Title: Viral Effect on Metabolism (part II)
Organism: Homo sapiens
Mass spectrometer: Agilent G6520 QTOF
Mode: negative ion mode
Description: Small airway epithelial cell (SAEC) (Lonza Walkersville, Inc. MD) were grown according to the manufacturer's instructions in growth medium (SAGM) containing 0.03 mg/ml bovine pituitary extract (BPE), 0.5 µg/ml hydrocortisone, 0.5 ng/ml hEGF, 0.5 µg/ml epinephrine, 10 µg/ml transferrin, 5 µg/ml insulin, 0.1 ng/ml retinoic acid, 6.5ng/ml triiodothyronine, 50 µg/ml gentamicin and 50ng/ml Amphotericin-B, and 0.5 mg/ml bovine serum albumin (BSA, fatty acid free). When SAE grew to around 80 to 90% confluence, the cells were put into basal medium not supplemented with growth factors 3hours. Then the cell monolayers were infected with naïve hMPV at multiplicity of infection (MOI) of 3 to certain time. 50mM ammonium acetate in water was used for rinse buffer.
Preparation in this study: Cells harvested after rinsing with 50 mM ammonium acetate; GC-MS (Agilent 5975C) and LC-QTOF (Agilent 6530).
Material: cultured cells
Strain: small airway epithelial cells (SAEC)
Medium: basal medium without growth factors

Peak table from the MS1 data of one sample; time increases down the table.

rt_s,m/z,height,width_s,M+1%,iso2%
773,391.247,1.5e3,44,-,-
773,232.922,1.3e3,17,-,-
773,445.272,1.2e3,13,-,-
773,364.237,1.2e3,68,-,-
773,501.269,1.1e3,17,-,-
773,201.025,1.1e3,26,-,-
774,154.915,2.8e3,12,-,-
774,463.284,2.0e3,54,-,-
774,345.091,1.5e3,12,-,-
774,262.076,1.2e3,10,-,-
775,275.105,1.7e3,69,-,-
775,130.995,1.3e3,36,-,-
775,565.315,1.1e3,8,-,-
775,195.035,1.1e3,12,-,-
776,220.065,1.9e3,132,-,-
776,196.993,1.3e3,16,-,-
776,490.281,1.2e3,11,-,-
776,287.048,1.2e3,22,-,-
776,248.048,1.2e3,9,-,-
777,388.134,1.1e3,14,-,-
778,287.044,1.2e3,9,-,-
779,209.979,2.0e3,9,-,-
779,115.003,1.9e3,10,-,-
781,339.026,2.1e3,5,-,-
782,273.992,1.9e3,16,-,-
783,380.100,9.8e2,13,-,-
784,317.039,2.5e3,7,-,-
784,266.004,1.5e3,16,-,-
784,582.005,1.4e3,11,-,-
784,406.967,1.2e3,10,-,-
784,566.036,1.2e3,9,-,-
784,415.010,1.1e3,12,-,-
785,228.047,1.2e3,9,-,-
785,576.001,1.2e3,8,-,-
785,225.991,1.1e3,10,-,-
786,560.024,2.8e3,9,27,-
786,239.968,1.8e3,15,-,-
786,250.029,1.3e3,15,-,-
786,528.078,1.1e3,7,-,-
787,544.052,3.0e3,9,-,-
787,186.004,2.7e3,14,-,-
787,522.067,2.0e3,10,-,-
787,538.044,2.0e3,9,-,-
788,204.003,1.5e3,13,-,-
788,1038.123,1.5e3,5,35,-
789,185.005,2.0e3,13,-,-
789,305.939,1.7e3,17,-,-
789,280.982,1.4e3,9,-,-
790,885.064,1.2e3,9,31,-
791,769.024,1.0e3,11,29,-
791,396.075,1.0e3,7,-,-
792,330.979,1.1e3,24,-,-
792,176.984,1.1e3,7,-,-
794,722.040,1.6e3,11,42,-
795,724.069,1.0e3,10,-,-
797,345.086,1.4e3,10,-,-
798,291.103,1.5e3,11,-,-
798,418.251,1.4e3,8,-,-
798,375.179,1.0e3,12,-,-
799,502.247,1.3e3,6,-,-
799,605.998,1.1e3,86,-,-
800,450.317,1.4e3,12,-,-
800,540.312,1.4e3,14,-,-
800,583.349,1.2e3,16,-,-
800,638.953,1.1e3,27,-,-
800,375.188,9.8e2,10,-,-
801,529.280,1.2e3,18,-,-
802,530.965,1.2e3,33,-,-
802,446.254,1.2e3,11,-,-
803,280.985,1.6e3,71,-,-
803,345.091,1.3e3,22,-,-
803,563.352,1.2e3,93,-,-
803,497.274,1.2e3,27,-,-
803,665.335,1.0e3,22,-,-
803,334.147,1.0e3,14,-,-
804,275.105,1.5e3,29,-,-
804,262.076,1.3e3,17,-,-
804,244.907,1.2e3,15,-,-
805,480.968,2.5e3,11,-,-
806,588.954,2.3e3,11,-,-
806,194.940,1.6e3,31,-,-
806,174.956,1.6e3,36,-,-
807,255.024,1.5e3,78,-,-
807,253.070,1.4e3,11,-,-
807,663.356,1.4e3,15,-,-
807,326.850,1.3e3,49,-,-
807,645.448,1.2e3,11,-,-
808,253.217,2.9e3,5,-,-
808,281.248,2.4e3,12,-,-
808,513.289,1.6e3,29,-,-
808,691.975,1.6e3,4,-,-
808,445.274,1.2e3,12,-,-
808,501.265,1.2e3,19,-,-
808,1062.017,1.1e3,61,-,-
808,940.001,1.1e3,14,-,-
808,664.347,1.0e3,17,-,-
808,485.254,9.9e2,9,-,-
809,119.136,9.9e2,90,-,-
810,513.284,1.4e3,9,-,-
810,176.984,1.0e3,7,-,-
811,430.973,2.0e3,16,-,-
811,391.246,1.6e3,39,-,-
811,351.094,1.6e3,90,-,-
811,361.188,1.0e3,83,-,-
812,538.957,2.3e3,12,-,-
812,205.053,1.7e3,85,-,-
812,260.882,1.5e3,25,-,-
812,516.290,1.2e3,20,-,-
813,61.989,1.9e3,90,-,-
813,318.146,1.3e3,23,-,-
813,130.997,1.1e3,7,-,-
814,505.270,1.0e3,12,-,-
814,661.367,1.0e3,43,-,-
814,375.182,1.0e3,12,-,-
815,635.359,1.6e3,136,43,-
815,230.997,1.4e3,10,-,-
815,244.906,1.4e3,53,-,-
815,95.963,1.1e3,15,-,-
815,540.310,1.0e3,21,-,-
816,448.266,1.9e3,24,-,-
816,365.234,1.7e3,7,41,-
816,365.109,1.2e3,87,-,-
816,511.284,1.1e3,9,-,-
816,436.282,9.9e2,10,-,-
816,260.009,9.9e2,13,-,-
817,244.058,2.7e3,18,-,-
817,517.283,1.8e3,71,-,-
817,516.287,1.2e3,4,-,-
817,431.272,9.9e2,15,-,-
818,271.016,1.5e3,16,-,-
818,167.035,1.2e3,17,-,-
818,248.046,1.0e3,5,-,-
819,78.960,2.1e3,15,-,-
819,474.271,1.3e3,48,-,-
819,477.324,1.1e3,26,-,-
820,515.292,2.3e3,71,-,-
820,337.231,1.1e3,41,-,-
821,470.254,2.2e3,91,-,-
821,60.994,1.9e3,78,-,-
821,276.852,1.4e3,18,-,-
822,263.103,1.3e3,36,-,-
822,665.328,1.0e3,12,-,-
823,417.269,2.1e3,88,-,-
823,503.279,1.5e3,63,-,-
823,446.259,1.3e3,9,-,-
823,516.296,1.1e3,16,-,-
823,72.970,1.1e3,89,-,-
823,215.035,1.0e3,27,-,-
823,533.252,1.0e3,11,-,-
824,237.091,2.4e3,103,-,-
824,502.251,1.3e3,23,-,-
824,625.397,1.0e3,59,-,-
825,472.254,1.6e3,47,-,-
825,230.994,1.6e3,28,-,-
825,490.282,1.2e3,30,-,-
825,326.852,1.2e3,7,-,-
825,318.149,1.1e3,11,-,-
826,450.307,1.5e3,31,-,-
826,392.243,1.0e3,11,-,-
827,339.034,1.4e3,87,-,-
827,383.122,9.9e2,6,-,-
828,475.300,1.9e3,64,-,-
828,471.260,1.5e3,10,-,-
828,195.035,1.1e3,86,-,-
829,180.992,1.6e3,91,-,-
829,444.244,1.3e3,38,-,-
829,345.091,1.2e3,20,-,-
829,499.283,1.1e3,20,-,-
830,637.345,1.3e3,41,-,-
830,419.248,1.0e3,21,-,-
831,380.976,1.6e3,24,-,-
831,501.266,1.3e3,34,-,-
831,404.230,1.2e3,91,-,-
832,461.286,2.9e3,89,-,-
832,347.211,1.7e3,94,-,-
832,448.271,1.7e3,11,-,-
832,418.252,1.6e3,80,-,-
832,409.277,1.0e3,63,-,-
832,180.952,9.8e2,38,-,-
833,365.231,1.7e3,17,-,-
833,330.982,1.5e3,14,-,-
833,592.329,1.3e3,75,-,-
833,565.319,1.0e3,40,-,-
833,342.825,1.0e3,55,-,-
834,609.358,1.6e3,8,-,-
834,488.963,1.5e3,21,-,-
834,334.144,1.4e3,56,-,-
834,130.994,1.3e3,43,-,-
834,277.054,1.0e3,20,-,-
834,327.019,1.0e3,24,-,-
835,263.106,1.1e3,12,-,-
836,471.264,1.7e3,89,-,-
837,380.973,1.6e3,42,-,-
837,365.235,1.5e3,15,-,-
837,490.291,1.3e3,17,-,-
837,271.081,1.1e3,4,-,-
837,530.301,1.1e3,88,-,-
838,375.182,1.3e3,18,-,-
838,222.888,1.2e3,12,-,-
838,335.061,1.0e3,8,-,-
839,313.080,2.0e3,12,-,-
839,414.253,1.8e3,93,-,-
839,174.957,1.3e3,10,-,-
839,624.404,1.3e3,93,-,-
840,297.106,1.8e3,12,-,-
840,513.287,1.7e3,58,-,-
841,514.300,2.7e3,87,-,-
841,460.300,1.5e3,14,-,-
841,619.332,1.0e3,43,-,-
841,420.243,9.8e2,8,-,-
842,432.264,2.1e3,86,-,-
842,260.884,1.5e3,17,-,-
842,130.992,1.1e3,9,-,-
843,274.101,1.9e3,13,-,-
843,450.304,1.2e3,7,-,-
843,565.324,1.0e3,12,-,-
843,431.269,9.9e2,15,-,-
844,637.340,1.3e3,14,-,-
845,591.335,2.0e3,88,-,-
845,462.277,1.4e3,67,-,-
845,222.886,1.3e3,5,-,-
845,146.044,1.1e3,15,-,-
845,415.278,1.0e3,9,-,-
846,236.862,2.5e3,56,-,-
846,345.089,1.4e3,43,-,-
846,180.989,1.3e3,15,-,-
846,326.854,1.3e3,11,-,-
846,260.880,1.3e3,30,-,-
846,277.058,1.2e3,44,-,-
846,192.903,1.1e3,59,-,-
846,388.132,1.1e3,64,-,-
846,406.247,1.1e3,87,-,-
847,599.376,2.1e3,67,-,-
847,235.110,1.0e3,14,-,-
848,365.228,2.1e3,14,-,-
848,230.989,1.4e3,11,-,-
848,446.255,1.2e3,17,-,-
848,542.297,1.0e3,32,-,-
849,263.038,2.3e3,84,-,-
849,271.023,2.1e3,15,-,-
849,448.267,1.9e3,52,-,-
849,490.286,1.5e3,33,-,-
849,533.258,1.3e3,24,-,-
849,565.317,1.2e3,14,-,-
850,463.282,2.0e3,65,-,-
850,609.352,1.8e3,90,45,-
850,485.247,1.3e3,12,-,-
850,263.102,1.1e3,15,-,-
850,254.022,1.0e3,58,-,-
850,377.188,9.9e2,20,-,-
851,261.127,1.7e3,82,-,-
851,608.383,1.5e3,88,-,-
851,516.288,1.1e3,36,-,-
852,334.143,1.4e3,18,-,-
852,188.903,1.1e3,42,-,-
853,289.114,2.0e3,10,-,-
853,503.274,1.5e3,15,-,-
853,511.274,1.5e3,15,-,-
853,477.322,1.1e3,25,-,-
853,486.249,1.1e3,36,-,-
853,431.275,1.0e3,19,-,-
853,665.334,1.0e3,30,-,-
854,435.285,3.0e3,124,-,-
854,276.854,1.2e3,40,-,-
855,391.249,1.9e3,55,-,-
856,392.241,1.1e3,28,-,-
856,502.346,1.0e3,61,-,-
857,192.070,1.5e3,74,-,-
857,663.353,1.3e3,23,-,-
857,375.177,1.2e3,15,-,-
859,325.019,2.1e3,79,-,-
859,291.104,1.9e3,10,-,-
859,174.959,1.4e3,8,-,-
859,501.263,1.2e3,19,-,-
860,174.059,2.5e3,91,-,-
860,365.231,1.8e3,22,-,-
860,460.304,1.6e3,29,-,-
860,444.248,1.3e3,35,-,-
860,511.286,1.0e3,8,-,-
861,260.882,1.0e3,10,-,-
862,291.101,2.1e3,87,-,-
862,415.275,1.2e3,19,-,-
862,156.947,1.1e3,6,-,-
862,286.047,1.1e3,26,-,-
863,274.053,2.1e3,88,-,-
863,463.277,2.0e3,10,-,-
863,388.128,1.1e3,7,-,-
863,531.290,1.0e3,21,-,-
864,304.169,2.0e3,88,-,-
864,248.047,1.1e3,33,-,-
864,621.350,9.9e2,69,-,-
865,236.861,1.9e3,14,-,-
866,450.311,1.7e3,45,-,-
866,472.253,1.7e3,31,-,-
866,130.994,1.3e3,38,-,-
866,501.268,1.2e3,6,-,-
867,271.019,1.6e3,9,-,-
867,262.075,1.6e3,72,-,-
867,230.992,1.5e3,12,-,-
868,475.300,1.9e3,22,-,-
868,132.997,1.8e3,136,-,-
868,210.916,1.4e3,71,-,-
868,565.317,1.0e3,6,-,-
868,531.280,9.9e2,10,-,-
869,220.065,2.1e3,91,-,-
869,497.276,1.5e3,64,-,-
869,474.275,1.4e3,37,-,-
869,445.273,1.3e3,26,-,-
869,263.104,1.2e3,13,-,-
869,529.279,1.2e3,20,-,-
870,463.288,2.5e3,23,-,-
870,271.023,1.7e3,11,-,-
870,194.939,1.4e3,59,-,-
870,388.132,1.1e3,12,-,-
871,334.147,1.2e3,5,-,-
872,196.994,2.1e3,87,-,-
872,488.282,2.0e3,87,-,-
872,419.254,1.3e3,8,-,-
872,755.457,1.2e3,387,-,-
872,199.170,1.1e3,90,-,-
872,297.203,9.8e2,10,-,-
873,271.081,1.4e3,25,-,-
873,462.283,1.1e3,20,-,-
873,446.255,1.1e3,13,-,-
874,582.369,2.5e3,424,-,-
874,583.347,1.5e3,43,-,-
874,592.326,1.3e3,16,44,-
874,511.279,1.2e3,6,-,-
874,409.277,1.2e3,26,-,-
874,341.035,1.0e3,7,-,-
874,369.095,9.8e2,8,-,-
875,430.248,1.1e3,13,-,-
875,502.253,1.0e3,28,-,-
876,503.281,1.5e3,17,-,-
876,472.255,1.3e3,7,-,-
876,662.369,9.8e2,10,-,-
877,517.279,1.6e3,5,-,-
878,248.047,1.2e3,5,-,-
879,230.989,1.8e3,32,-,-
879,265.148,1.3e3,92,-,-
879,195.036,1.2e3,33,-,-
880,281.248,1.4e3,45,-,-
880,372.020,1.3e3,25,-,-
880,253.216,1.2e3,72,-,-
880,347.031,1.1e3,18,-,-
882,432.266,1.3e3,8,-,-
882,289.070,1.2e3,17,-,-
882,419.945,1.1e3,10,-,-
882,255.073,1.1e3,6,-,-
882,320.025,1.0e3,21,-,-
883,197.056,2.6e3,13,-,-
883,185.058,2.0e3,13,-,-
883,1018.137,1.8e3,9,40,40
883,310.073,1.8e3,6,-,-
883,964.204,1.7e3,9,40,-
883,1003.162,1.0e3,9,-,-
884,179.045,2.3e3,13,-,-
884,198.087,2.1e3,14,-,-
884,127.051,1.7e3,14,-,-
884,167.045,1.5e3,12,-,-
884,733.032,1.4e3,14,-,-
884,635.348,1.3e3,9,-,-
884,430.971,1.1e3,53,-,-
884,304.059,1.0e3,12,-,-
885,155.083,2.6e3,15,-,-
885,996.150,2.1e3,10,42,36
885,262.084,2.0e3,13,-,-
885,982.169,1.8e3,8,40,-
885,99.056,1.0e3,13,-,-
886,238.082,2.3e3,17,-,-
886,141.066,2.2e3,15,-,-
886,184.110,1.9e3,13,-,-
886,679.103,1.7e3,17,33,-
886,181.060,1.7e3,17,-,-
886,199.074,1.5e3,14,-,-
886,605.996,1.1e3,90,-,-
887,242.078,2.3e3,14,25,-
887,153.067,2.2e3,17,-,-
887,1002.162,2.0e3,11,-,-
887,146.047,1.9e3,14,-,-
887,216.099,1.3e3,13,-,-
888,145.062,2.6e3,15,-,-
888,727.027,1.3e3,14,-,-
889,410.050,1.1e3,16,-,-
889,337.233,1.1e3,60,-,-
892,403.971,2.8e3,23,-,-
893,488.962,1.5e3,30,-,-
894,262.080,1.4e3,8,-,-
894,156.945,1.1e3,32,-,-
894,663.357,1.0e3,10,-,-
895,379.093,1.7e3,33,-,-
895,472.258,1.4e3,11,-,-
895,477.320,9.8e2,12,-,-
896,418.247,1.1e3,8,-,-
897,488.282,1.6e3,44,-,-
897,253.068,1.6e3,20,-,-
897,517.282,1.5e3,33,-,-
897,265.146,1.1e3,24,-,-
897,263.104,1.1e3,7,-,-
897,516.287,1.0e3,13,-,-
